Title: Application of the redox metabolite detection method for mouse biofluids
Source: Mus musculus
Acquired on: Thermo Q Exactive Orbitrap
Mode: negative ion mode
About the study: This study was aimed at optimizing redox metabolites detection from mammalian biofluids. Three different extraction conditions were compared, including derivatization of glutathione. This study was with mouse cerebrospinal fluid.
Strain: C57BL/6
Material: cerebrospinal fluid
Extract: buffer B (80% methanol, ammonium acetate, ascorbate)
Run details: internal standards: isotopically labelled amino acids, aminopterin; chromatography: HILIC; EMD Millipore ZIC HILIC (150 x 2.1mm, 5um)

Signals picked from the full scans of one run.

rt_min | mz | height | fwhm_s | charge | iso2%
15.03 | 135.030 | 3.0e5 | 15 | - | -
15.03 | 89.024 | 2.9e5 | 12 | - | -
15.03 | 76.970 | 1.8e5 | 338 | - | -
15.05 | 94.993 | 1.5e5 | 90 | - | -
15.10 | 121.029 | 2.6e5 | 20 | - | -
15.13 | 91.022 | 8.1e5 | 18 | - | -
15.13 | 143.108 | 5.1e5 | 59 | - | -
15.13 | 117.019 | 1.7e5 | 121 | - | -
15.15 | 89.024 | 3.2e5 | 21 | 1 | -
15.15 | 115.076 | 3.1e5 | 20 | - | -
15.15 | 128.035 | 1.6e5 | 262 | - | -
15.15 | 147.030 | 1.5e5 | 83 | - | -
15.25 | 135.030 | 3.2e5 | 8 | 1 | -
15.30 | 110.025 | 2.0e5 | 106 | - | -
15.33 | 94.981 | 1.9e6 | 42 | - | -
15.35 | 91.022 | 7.6e5 | 33 | - | -
15.45 | 94.993 | 1.7e5 | 11 | - | -
15.50 | 90.971 | 2.1e5 | 220 | - | -
15.53 | 135.971 | 4.2e5 | 23 | - | -
15.53 | 135.030 | 3.5e5 | 6 | - | -
15.61 | 143.108 | 4.7e5 | 66 | - | -
15.61 | 121.030 | 2.6e5 | 15 | - | -
15.71 | 115.076 | 3.0e5 | 18 | - | -
15.81 | 94.981 | 1.8e6 | 8 | - | -
15.83 | 115.077 | 2.9e5 | 12 | - | -
15.88 | 91.022 | 7.6e5 | 38 | - | -
15.91 | 94.981 | 1.8e6 | 33 | - | -
15.91 | 135.030 | 3.3e5 | 23 | - | -
15.91 | 156.943 | 2.1e5 | 291 | - | -
16.08 | 94.993 | 2.0e5 | 39 | - | -
16.11 | 100.986 | 1.9e5 | 164 | - | -
16.16 | 115.076 | 2.8e5 | 11 | - | -
16.21 | 175.025 | 2.1e6 | 5 | 1 | -
16.28 | 121.030 | 2.4e5 | 12 | - | -
16.28 | 94.993 | 2.2e5 | 9 | - | -
16.44 | 394.965 | 8.5e5 | 15 | 1 | 8
16.44 | 135.030 | 7.8e5 | 14 | 1 | -
16.44 | 135.971 | 4.8e5 | 30 | - | -
16.44 | 94.993 | 2.3e5 | 9 | - | -
16.46 | 94.981 | 1.7e6 | 6 | - | -
16.51 | 89.024 | 2.8e5 | 39 | - | -
16.51 | 129.019 | 1.2e5 | 71 | - | -
16.61 | 94.981 | 1.7e6 | 45 | - | -
16.61 | 80.965 | 1.3e5 | 213 | - | -
16.66 | 135.971 | 4.0e5 | 30 | - | -
16.69 | 175.025 | 9.7e5 | 6 | 1 | -
16.74 | 115.076 | 2.9e5 | 44 | - | -
16.76 | 135.030 | 2.9e5 | 12 | - | -
16.84 | 91.022 | 7.1e5 | 24 | - | -
16.84 | 101.061 | 1.6e5 | 284 | - | -
16.94 | 135.030 | 3.2e5 | 11 | - | -
16.94 | 110.025 | 2.0e5 | 20 | - | -
16.96 | 89.024 | 2.8e5 | 18 | - | -
16.96 | 94.993 | 2.7e5 | 18 | - | -
17.01 | 143.108 | 5.0e5 | 60 | - | -
17.01 | 115.076 | 3.0e5 | 11 | - | -
17.01 | 121.030 | 2.9e5 | 74 | - | -
17.01 | 117.019 | 1.7e5 | 8 | - | -
17.14 | 93.035 | 1.3e5 | 92 | - | -
17.16 | 91.022 | 6.9e5 | 11 | - | -
17.16 | 89.024 | 2.8e5 | 12 | - | -
17.21 | 110.025 | 1.9e5 | 20 | - | -
17.32 | 94.981 | 1.6e6 | 9 | - | -
17.32 | 91.022 | 7.5e5 | 35 | - | -
17.32 | 135.971 | 3.5e5 | 63 | - | -
17.32 | 117.019 | 1.6e5 | 23 | - | -
17.34 | 135.030 | 2.9e5 | 18 | - | -
17.39 | 328.925 | 1.9e5 | 214 | - | -
17.57 | 94.981 | 1.7e6 | 139 | - | -
17.69 | 394.965 | 1.7e6 | 3 | 1 | 9
17.69 | 306.985 | 1.5e5 | 3 | 1 | -
17.74 | 135.030 | 3.2e5 | 9 | - | -
17.74 | 110.025 | 1.9e5 | 42 | - | -
17.77 | 250.948 | 2.2e5 | 185 | - | -
17.77 | 254.919 | 1.5e5 | 188 | - | -
17.79 | 94.993 | 3.2e5 | 8 | - | -
17.82 | 143.108 | 4.5e5 | 6 | - | -
17.82 | 117.019 | 1.6e5 | 72 | - | -
17.84 | 91.022 | 7.6e5 | 17 | - | -
17.84 | 121.029 | 2.5e5 | 63 | - | -
17.97 | 143.108 | 4.2e5 | 11 | - | -
17.97 | 94.993 | 3.2e5 | 11 | - | -
18.07 | 89.024 | 2.8e5 | 30 | - | -
18.09 | 94.993 | 3.2e5 | 5 | - | -
18.14 | 90.971 | 1.7e5 | 8 | - | -
18.17 | 172.970 | 1.4e5 | 189 | - | -
18.25 | 135.030 | 2.9e5 | 20 | 1 | -
18.27 | 143.108 | 4.6e5 | 32 | - | -
18.27 | 110.025 | 1.9e5 | 14 | - | -
18.35 | 100.986 | 2.1e5 | 44 | - | -
18.37 | 94.993 | 3.5e5 | 6 | - | -
18.40 | 91.022 | 7.5e5 | 18 | - | -
18.50 | 91.022 | 6.9e5 | 8 | - | -
18.50 | 162.960 | 1.6e5 | 261 | - | -
18.50 | 140.978 | 1.4e5 | 44 | - | -
18.52 | 105.019 | 1.3e5 | 167 | - | -
18.55 | 135.030 | 2.8e5 | 17 | - | -
18.60 | 91.022 | 7.1e5 | 6 | - | -
18.60 | 94.993 | 3.7e5 | 6 | - | -
18.70 | 115.076 | 2.8e5 | 62 | - | -
18.75 | 94.993 | 3.4e5 | 11 | - | -
18.85 | 91.022 | 6.9e5 | 15 | - | -
18.90 | 94.993 | 3.7e5 | 9 | - | -
18.92 | 135.030 | 2.7e5 | 14 | - | -
18.97 | 91.022 | 7.0e5 | 8 | - | -
19.05 | 94.993 | 3.7e5 | 6 | - | -
19.13 | 135.030 | 2.7e5 | 48 | - | -
19.25 | 140.978 | 6.7e5 | 9 | - | -
19.30 | 110.025 | 2.0e5 | 116 | - | -
19.30 | 117.019 | 1.8e5 | 62 | - | -
19.38 | 115.076 | 3.1e5 | 6 | 1 | -
19.38 | 94.993 | 2.9e5 | 24 | - | -
19.40 | 93.035 | 1.4e5 | 122 | - | -
19.50 | 347.886 | 8.5e5 | 47 | - | -
19.50 | 91.022 | 8.0e5 | 30 | - | -
19.50 | 791.744 | 2.5e5 | 41 | - | -
19.50 | 844.727 | 2.2e5 | 41 | - | -
19.53 | 559.816 | 2.4e5 | 45 | - | -
19.55 | 100.986 | 3.6e6 | 20 | - | -
19.55 | 665.780 | 3.6e5 | 43 | - | -
19.60 | 367.882 | 8.4e5 | 47 | - | -
19.60 | 144.975 | 3.6e5 | 23 | - | -
19.60 | 860.052 | 1.5e5 | 35 | - | -
19.65 | 228.932 | 3.8e6 | 36 | 1 | -
19.65 | 294.904 | 1.4e6 | 37 | 1 | -
19.65 | 440.861 | 8.1e5 | 49 | - | -
19.65 | 312.914 | 7.1e5 | 38 | - | -
19.65 | 268.924 | 4.7e5 | 38 | 1 | -
19.65 | 546.824 | 3.8e5 | 51 | - | -
19.65 | 685.779 | 3.2e5 | 43 | - | -
19.65 | 115.077 | 2.6e5 | 9 | - | -
19.65 | 838.062 | 1.4e5 | 33 | - | -
19.65 | 802.740 | 1.3e5 | 35 | - | -
19.68 | 122.968 | 3.0e6 | 36 | 1 | 1
19.68 | 188.939 | 2.9e6 | 35 | - | -
19.68 | 140.978 | 2.6e6 | 38 | - | -
19.68 | 400.868 | 2.2e6 | 48 | - | -
19.68 | 206.950 | 1.8e6 | 36 | - | -
19.68 | 184.968 | 1.0e6 | 38 | 1 | -
19.68 | 612.799 | 7.7e5 | 47 | - | -
19.68 | 91.022 | 7.5e5 | 6 | - | -
19.68 | 718.764 | 4.8e5 | 47 | 1 | -
19.68 | 166.957 | 4.8e5 | 36 | - | -
19.68 | 877.713 | 2.0e5 | 42 | - | -
19.70 | 506.832 | 5.3e5 | 50 | 1 | -
19.70 | 94.993 | 2.9e5 | 11 | - | -
19.70 | 96.988 | 2.0e5 | 38 | - | -
19.73 | 144.976 | 3.4e5 | 20 | - | -
19.73 | 632.795 | 3.1e5 | 44 | - | -
19.73 | 738.760 | 2.9e5 | 44 | - | -
19.73 | 401.871 | 1.2e5 | 47 | 1 | -
19.75 | 162.960 | 3.2e6 | 35 | - | -
19.75 | 334.896 | 1.9e6 | 44 | - | -
19.75 | 824.729 | 6.7e5 | 47 | - | -
19.75 | 771.748 | 2.8e5 | 44 | 1 | -
19.78 | 950.692 | 1.2e5 | 39 | - | -
19.80 | 897.708 | 2.0e5 | 41 | - | -
19.80 | 908.706 | 1.3e5 | 39 | - | -
19.80 | 873.383 | 1.3e5 | 36 | - | -
19.83 | 930.694 | 4.4e5 | 44 | - | -
19.83 | 117.019 | 1.8e5 | 35 | - | -
19.85 | 91.022 | 8.5e5 | 17 | - | -
19.88 | 94.993 | 3.0e5 | 6 | - | -
19.88 | 115.076 | 2.8e5 | 18 | - | -
20.01 | 135.030 | 2.5e5 | 20 | - | -
20.03 | 94.993 | 3.1e5 | 8 | - | -
20.11 | 122.968 | 5.5e5 | 11 | - | -
20.16 | 416.842 | 1.9e5 | 16 | - | -
20.18 | 94.993 | 3.6e5 | 9 | - | -
20.26 | 244.906 | 2.6e5 | 46 | - | -
20.26 | 310.878 | 1.8e5 | 27 | - | -
20.26 | 350.870 | 1.7e5 | 21 | 1 | -
20.31 | 394.966 | 5.2e5 | 3 | 1 | 8
20.31 | 325.185 | 1.9e5 | 3 | - | -
20.31 | 339.200 | 1.3e5 | 3 | 1 | -
20.36 | 94.981 | 1.5e6 | 75 | 1 | 1
20.36 | 94.993 | 3.6e5 | 9 | - | -
20.41 | 89.024 | 2.7e5 | 20 | - | -
20.48 | 91.022 | 7.0e5 | 15 | - | -
20.51 | 116.960 | 3.7e5 | 27 | - | -
20.53 | 260.880 | 1.6e5 | 32 | - | -
20.61 | 220.887 | 2.0e5 | 29 | - | -
20.63 | 94.993 | 3.6e5 | 5 | - | -
20.66 | 90.971 | 1.3e5 | 45 | - | -
20.68 | 116.960 | 3.3e5 | 14 | - | -
20.73 | 94.993 | 3.8e5 | 6 | - | -
20.78 | 91.022 | 7.0e5 | 12 | - | -
20.78 | 89.024 | 2.7e5 | 23 | - | -
20.84 | 94.993 | 4.0e5 | 6 | - | -
